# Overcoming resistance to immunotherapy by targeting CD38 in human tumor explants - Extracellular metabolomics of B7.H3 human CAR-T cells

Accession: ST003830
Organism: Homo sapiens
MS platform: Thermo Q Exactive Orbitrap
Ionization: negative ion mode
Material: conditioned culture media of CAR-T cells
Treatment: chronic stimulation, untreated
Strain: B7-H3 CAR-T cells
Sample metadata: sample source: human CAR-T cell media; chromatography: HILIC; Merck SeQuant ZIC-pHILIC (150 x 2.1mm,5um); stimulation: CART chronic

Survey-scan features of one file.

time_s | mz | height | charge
27 | 94.980 | 1.6e7 | -
36 | 94.981 | 1.5e7 | -
47 | 94.980 | 1.6e7 | -
100 | 283.264 | 1.5e8 | 1
100 | 273.126 | 2.6e7 | 2
101 | 339.199 | 7.6e6 | 1
102 | 325.184 | 6.1e7 | 1
103 | 255.232 | 2.3e8 | 1
103 | 311.168 | 1.4e8 | 1
103 | 259.111 | 3.6e6 | 2
104 | 297.152 | 1.0e8 | 1
104 | 298.942 | 4.7e7 | 1
105 | 281.248 | 3.9e6 | -
109 | 293.175 | 5.4e6 | 1
109 | 277.144 | 4.1e6 | 1
109 | 227.201 | 3.6e6 | 1
111 | 229.053 | 3.4e6 | 1
112 | 215.038 | 6.2e6 | 1
112 | 199.170 | 3.4e6 | 1
116 | 171.139 | 1.6e7 | 1
117 | 367.064 | 7.8e6 | 1
117 | 281.059 | 4.0e6 | 2
118 | 157.123 | 3.8e7 | 1
118 | 201.022 | 1.7e7 | 1
118 | 165.041 | 1.6e7 | 1
118 | 249.032 | 3.4e6 | -
119 | 498.289 | 7.8e6 | -
120 | 192.048 | 1.5e9 | 1
120 | 689.174 | 1.1e7 | 1
120 | 74.007 | 1.0e7 | -
120 | 193.048 | 8.3e6 | -
120 | 158.061 | 8.1e6 | 1
120 | 74.133 | 3.9e6 | -
122 | 333.091 | 1.3e9 | 1
122 | 289.101 | 3.6e8 | 1
122 | 667.191 | 1.6e8 | 1
122 | 117.034 | 2.0e7 | 1
122 | 230.996 | 1.5e7 | 1
122 | 248.989 | 1.4e7 | 1
122 | 171.059 | 1.1e7 | 1
122 | 74.135 | 5.2e6 | -
123 | 143.107 | 2.6e7 | 1
123 | 192.056 | 6.2e6 | -
123 | 199.007 | 4.3e6 | -
123 | 114.038 | 4.0e6 | -
125 | 641.212 | 1.1e7 | 1
125 | 417.073 | 5.7e6 | 1
125 | 355.073 | 5.6e6 | 1
125 | 351.033 | 4.3e6 | -
125 | 107.036 | 3.7e6 | -
126 | 307.112 | 6.5e7 | 1
126 | 229.134 | 5.6e6 | 1
126 | 197.082 | 4.1e6 | -
127 | 448.306 | 6.4e6 | 1
127 | 217.017 | 3.8e6 | -
128 | 187.007 | 1.2e8 | 1
130 | 129.092 | 4.1e7 | 1
130 | 94.980 | 2.0e7 | -
130 | 425.138 | 7.3e6 | 1
132 | 350.118 | 4.8e7 | 1
132 | 165.067 | 1.6e7 | 1
132 | 272.140 | 8.6e6 | 1
132 | 106.041 | 7.7e6 | -
132 | 289.118 | 6.5e6 | 1
132 | 255.113 | 6.4e6 | 1
132 | 107.036 | 5.4e6 | -
132 | 262.578 | 5.2e6 | 2
132 | 372.156 | 4.7e6 | 1
132 | 248.092 | 3.6e6 | 1
132 | 132.056 | 3.4e6 | -
133 | 153.022 | 6.8e7 | 1
133 | 526.164 | 2.2e7 | 1
133 | 115.076 | 2.2e7 | 1
133 | 214.108 | 8.3e6 | 1
133 | 680.198 | 4.0e6 | 1
134 | 452.095 | 6.4e6 | 1
139 | 182.046 | 6.2e6 | 1
139 | 121.040 | 3.7e6 | -
142 | 129.055 | 1.2e8 | 1
143 | 135.056 | 8.4e7 | 1
143 | 237.051 | 8.2e6 | 1
143 | 151.051 | 7.6e6 | 1
144 | 203.002 | 2.0e7 | 1
144 | 121.040 | 4.2e6 | 1
149 | 172.991 | 1.5e7 | 1
149 | 167.119 | 3.7e6 | 1
151 | 91.022 | 9.1e6 | -
156 | 91.022 | 1.4e7 | 1
156 | 123.056 | 3.6e6 | 1
162 | 192.066 | 4.4e7 | 1
162 | 94.980 | 2.0e7 | -
162 | 107.036 | 5.2e6 | -
162 | 106.041 | 3.3e6 | -
163 | 371.059 | 2.1e7 | 1
169 | 513.154 | 4.8e6 | 1
170 | 94.980 | 1.9e7 | -
171 | 115.040 | 1.2e7 | 1
173 | 128.035 | 4.2e6 | 1
176 | 188.986 | 2.0e7 | 1
177 | 100.040 | 8.9e6 | 1
179 | 126.002 | 1.1e7 | 1
179 | 169.991 | 5.7e6 | 1
180 | 101.061 | 9.8e6 | 1
181 | 178.051 | 6.2e7 | 1
181 | 94.980 | 1.8e7 | -
183 | 121.040 | 1.4e7 | 1
186 | 121.029 | 4.0e7 | 1
191 | 176.020 | 8.3e6 | 1
192 | 353.049 | 2.9e8 | 1
193 | 375.030 | 4.6e6 | 1
195 | 259.045 | 7.6e6 | 1
196 | 111.008 | 1.5e7 | 1
199 | 117.055 | 3.7e6 | 1
206 | 267.090 | 4.3e6 | 1
209 | 94.980 | 2.0e7 | -
211 | 183.066 | 3.6e6 | 1
217 | 125.072 | 4.7e6 | 1
218 | 94.980 | 2.0e7 | -
222 | 229.035 | 5.5e6 | 1
224 | 168.066 | 1.9e7 | 1
224 | 150.056 | 3.6e6 | 1
228 | 129.019 | 1.8e7 | 1
228 | 154.014 | 5.2e6 | 1
228 | 111.009 | 3.6e6 | 1
236 | 111.020 | 8.3e6 | 1
240 | 204.066 | 4.0e6 | 1
242 | 289.101 | 8.5e6 | 1
246 | 153.067 | 2.0e7 | -
246 | 170.046 | 3.5e6 | 1
249 | 123.056 | 2.6e7 | 1
249 | 255.062 | 9.7e6 | -
249 | 511.131 | 4.8e6 | 1
250 | 135.056 | 5.9e6 | 1
250 | 121.040 | 5.6e6 | -
251 | 107.036 | 5.2e6 | -
251 | 106.041 | 4.0e6 | -
252 | 94.981 | 1.9e7 | -
252 | 103.040 | 4.4e6 | 1
254 | 94.980 | 2.3e7 | -
255 | 607.171 | 4.4e6 | 1
257 | 87.009 | 2.3e7 | -
258 | 178.051 | 3.5e7 | 1
258 | 111.008 | 3.4e6 | 1
266 | 87.009 | 3.0e7 | 1
266 | 229.130 | 5.3e6 | -
269 | 228.126 | 7.6e7 | -
272 | 117.034 | 4.8e6 | 1
272 | 373.084 | 3.9e6 | 1
275 | 73.029 | 5.0e6 | 1
276 | 243.080 | 3.9e6 | -
277 | 112.051 | 4.9e7 | 1
278 | 326.124 | 4.7e6 | 1
281 | 175.024 | 1.1e7 | 1
281 | 129.019 | 7.9e6 | 1
281 | 287.040 | 7.9e6 | 1
281 | 73.029 | 4.8e6 | -
286 | 218.103 | 2.6e7 | -
288 | 639.151 | 1.0e7 | 1
288 | 196.072 | 6.8e6 | -
288 | 194.045 | 4.0e6 | -
290 | 307.112 | 1.9e8 | 1
290 | 229.134 | 2.8e7 | 1
290 | 351.102 | 7.3e6 | 1
290 | 73.029 | 4.8e6 | -
291 | 273.124 | 4.2e6 | 1
292 | 111.020 | 6.2e6 | 1
293 | 164.071 | 2.7e8 | 1
293 | 703.213 | 8.9e6 | 1
295 | 174.099 | 2.4e7 | -
295 | 147.045 | 8.9e6 | 1
295 | 243.062 | 8.9e6 | 1
297 | 166.018 | 2.1e7 | -
301 | 190.018 | 7.7e6 | -
303 | 91.040 | 8.1e6 | -
305 | 181.050 | 5.5e6 | -
306 | 89.024 | 1.9e7 | -
306 | 292.140 | 1.3e7 | -
306 | 117.036 | 5.1e6 | -
306 | 202.108 | 4.1e6 | -
307 | 91.040 | 1.1e8 | -
307 | 132.996 | 4.5e6 | -
311 | 89.024 | 7.9e7 | -
311 | 107.036 | 4.9e6 | 1
311 | 353.049 | 3.4e6 | 1
312 | 91.040 | 3.9e8 | 1
313 | 89.024 | 1.1e8 | -
314 | 71.014 | 3.1e7 | 1
314 | 151.007 | 5.9e6 | -
315 | 91.040 | 4.5e8 | 1
315 | 135.031 | 2.2e7 | 1
315 | 183.087 | 2.1e7 | 1
315 | 117.036 | 1.8e7 | -
315 | 132.996 | 1.7e7 | 1
315 | 92.043 | 1.6e7 | -
315 | 191.073 | 7.3e6 | 1
316 | 71.014 | 3.3e7 | 1
316 | 116.040 | 4.5e6 | -
317 | 91.037 | 3.5e6 | -
319 | 89.024 | 9.8e7 | -
321 | 200.056 | 3.8e6 | -
322 | 89.024 | 1.4e8 | 1
322 | 259.045 | 3.6e6 | 1
323 | 146.046 | 3.4e6 | -
323 | 171.077 | 3.4e6 | 1
326 | 359.062 | 3.9e6 | -
327 | 147.030 | 3.0e7 | 1
327 | 303.052 | 1.2e7 | 1
328 | 89.024 | 2.9e8 | -
328 | 189.057 | 5.4e7 | 1
328 | 245.047 | 2.6e7 | 1
328 | 188.061 | 1.3e7 | 1
328 | 244.051 | 7.2e6 | -
328 | 130.082 | 5.3e6 | -
328 | 251.003 | 3.7e6 | 1
331 | 130.087 | 7.9e8 | 1
331 | 137.104 | 1.9e7 | -
334 | 130.091 | 4.2e6 | -
335 | 89.024 | 3.4e8 | -
337 | 94.980 | 1.9e7 | -
337 | 221.012 | 8.2e6 | -
340 | 89.024 | 3.7e8 | -
340 | 94.980 | 1.8e7 | -
344 | 89.024 | 3.9e8 | -
344 | 115.020 | 4.0e6 | -
354 | 89.024 | 4.2e8 | 1
356 | 131.090 | 4.1e7 | 1
356 | 305.051 | 1.6e7 | 1
356 | 270.975 | 7.0e6 | -
356 | 130.082 | 3.8e6 | -
358 | 128.035 | 9.9e6 | -
358 | 288.985 | 3.8e6 | -
358 | 247.063 | 3.4e6 | 1
359 | 221.012 | 2.2e7 | -
359 | 130.082 | 4.4e6 | -
359 | 298.989 | 3.5e6 | -
360 | 137.104 | 1.6e7 | -
361 | 89.024 | 4.3e8 | -
361 | 130.092 | 4.7e6 | -
361 | 187.048 | 4.7e6 | -
363 | 263.094 | 7.2e6 | 1
363 | 165.077 | 3.4e6 | 1
367 | 89.024 | 4.5e8 | 1
368 | 115.020 | 5.7e6 | -
371 | 187.042 | 5.9e8 | 1
371 | 186.045 | 1.5e8 | 1
377 | 203.082 | 4.6e7 | 1
379 | 320.062 | 5.7e6 | -
379 | 142.998 | 3.7e6 | -
381 | 89.024 | 5.0e8 | 1
381 | 148.044 | 4.3e7 | 1
381 | 115.020 | 6.7e6 | -
381 | 289.037 | 5.2e6 | -
381 | 154.057 | 4.1e6 | -
381 | 187.033 | 3.6e6 | 1
383 | 221.012 | 1.7e7 | -
384 | 128.035 | 1.2e8 | 1
387 | 89.024 | 4.8e8 | -
387 | 219.068 | 2.6e7 | 1
387 | 218.071 | 6.2e6 | 1
391 | 221.012 | 1.1e7 | 1
391 | 129.038 | 7.1e6 | -
392 | 242.078 | 5.2e6 | 1
392 | 181.072 | 4.3e6 | 1
400 | 130.087 | 3.3e7 | -
400 | 90.028 | 9.2e6 | -
401 | 115.020 | 4.3e6 | -
411 | 243.062 | 4.3e6 | 1
420 | 209.949 | 3.5e6 | 1
423 | 254.015 | 3.7e6 | 1
424 | 146.966 | 6.6e6 | -
428 | 213.013 | 4.3e6 | -
429 | 279.059 | 1.1e7 | 1
430 | 128.035 | 1.8e9 | 1
430 | 257.077 | 2.6e7 | 1
430 | 323.062 | 3.9e6 | 1
431 | 173.009 | 9.6e7 | 1
431 | 147.030 | 2.3e7 | 1
431 | 239.059 | 9.9e6 | 1
431 | 144.030 | 8.4e6 | -
431 | 111.008 | 7.6e6 | 1
431 | 129.032 | 6.6e6 | -
431 | 119.035 | 6.4e6 | -
431 | 129.019 | 5.8e6 | -
431 | 87.009 | 5.0e6 | -
431 | 176.002 | 4.8e6 | -
431 | 126.020 | 4.5e6 | -
431 | 206.067 | 4.0e6 | -
431 | 146.046 | 3.7e6 | -
431 | 201.040 | 3.4e6 | -
432 | 189.040 | 3.9e7 | 1
432 | 117.075 | 1.4e7 | 1
432 | 124.991 | 1.4e7 | 1
432 | 101.024 | 5.9e6 | 1
432 | 187.024 | 3.9e6 | -
434 | 172.025 | 5.1e6 | 1
434 | 75.009 | 4.5e6 | -
435 | 116.071 | 2.7e8 | 1
435 | 122.085 | 1.1e7 | -
435 | 150.017 | 4.6e6 | -
436 | 89.024 | 6.0e7 | -
436 | 215.067 | 1.7e7 | 1
436 | 115.059 | 4.0e6 | -
437 | 175.024 | 5.0e6 | -
437 | 276.108 | 4.8e6 | 1
437 | 94.980 | 4.8e6 | -
441 | 151.026 | 7.2e7 | 1
442 | 86.025 | 6.5e6 | 1
443 | 114.056 | 2.0e8 | 1
443 | 233.030 | 1.7e7 | 1
443 | 115.059 | 1.2e7 | 1
443 | 115.003 | 1.0e7 | 1
443 | 120.070 | 9.2e6 | -
445 | 89.024 | 6.1e7 | -
445 | 181.025 | 7.3e6 | 1
445 | 126.905 | 4.8e6 | -
446 | 191.019 | 1.7e7 | 1
447 | 129.019 | 1.1e7 | 1
447 | 294.993 | 5.0e6 | 1
450 | 372.971 | 3.7e6 | 1
451 | 255.062 | 3.5e6 | 1
453 | 305.051 | 1.1e7 | 1
454 | 151.061 | 7.5e6 | 1
454 | 421.116 | 5.1e6 | 1
454 | 365.035 | 4.3e6 | 1
454 | 215.019 | 3.6e6 | 1
455 | 261.061 | 5.1e7 | 1
455 | 171.030 | 8.9e6 | 1
455 | 202.048 | 4.7e6 | 1
455 | 383.122 | 4.6e6 | 1
457 | 180.066 | 1.7e8 | 1
457 | 190.094 | 1.3e7 | -
457 | 286.054 | 8.3e6 | 2
457 | 342.119 | 5.1e6 | 1
458 | 217.035 | 3.4e6 | 1
459 | 573.116 | 1.8e7 | 1
459 | 265.073 | 5.3e6 | 1
460 | 375.074 | 5.7e6 | 1
461 | 105.019 | 1.3e7 | 1
462 | 219.031 | 5.4e6 | 1
463 | 89.024 | 3.9e7 | -
463 | 214.035 | 4.3e6 | 1
473 | 449.110 | 6.4e6 | 1
475 | 293.068 | 5.1e7 | 1
476 | 127.003 | 1.3e7 | -
476 | 292.072 | 1.3e7 | -
476 | 469.100 | 8.9e6 | 1
476 | 101.024 | 6.4e6 | -
476 | 379.069 | 6.2e6 | 1
477 | 71.014 | 4.5e6 | -
478 | 89.024 | 4.5e7 | -
480 | 190.035 | 4.4e7 | 1
480 | 554.159 | 4.9e6 | -
481 | 367.105 | 2.6e8 | 1
481 | 179.056 | 9.4e6 | 1
481 | 71.014 | 6.0e6 | 1
482 | 366.109 | 6.5e7 | -
482 | 89.024 | 5.1e7 | -
482 | 130.014 | 2.8e7 | 1
482 | 94.980 | 2.3e7 | -
482 | 370.099 | 1.8e7 | 1
482 | 113.024 | 1.2e7 | 1
482 | 555.155 | 9.9e6 | 1
482 | 101.024 | 8.9e6 | 1
482 | 493.100 | 6.1e6 | -
483 | 128.035 | 1.4e7 | -
483 | 283.029 | 8.1e6 | 1
483 | 378.085 | 6.6e6 | -
483 | 143.035 | 4.3e6 | 1
483 | 173.093 | 4.3e6 | 1
484 | 161.045 | 1.2e7 | 1
485 | 127.003 | 8.5e7 | 1
485 | 170.993 | 6.0e7 | 1
485 | 323.079 | 2.8e7 | 1
485 | 135.030 | 9.1e6 | -
487 | 89.024 | 4.0e7 | -
487 | 322.083 | 6.7e6 | -
490 | 361.058 | 3.4e6 | 1
491 | 187.042 | 1.3e7 | -
492 | 351.074 | 3.1e7 | 1
492 | 350.078 | 8.1e6 | -
493 | 103.003 | 4.4e6 | -
495 | 309.022 | 1.0e7 | 1
498 | 290.088 | 2.6e7 | 1
499 | 164.038 | 8.3e6 | -
500 | 353.089 | 3.1e7 | 1
500 | 352.093 | 7.9e6 | -
500 | 157.036 | 4.5e6 | 1
501 | 325.094 | 3.0e7 | 1
501 | 371.136 | 6.6e6 | 1
503 | 324.098 | 7.4e6 | -
504 | 181.071 | 7.6e7 | 1
504 | 78.919 | 4.2e6 | -
505 | 260.997 | 6.2e6 | 1
505 | 80.917 | 4.7e6 | -
506 | 201.051 | 8.4e6 | 1
507 | 355.105 | 9.6e6 | 1
507 | 167.021 | 7.2e6 | 1
507 | 285.045 | 5.9e6 | -
507 | 96.970 | 4.9e6 | -
508 | 173.009 | 2.5e7 | 1
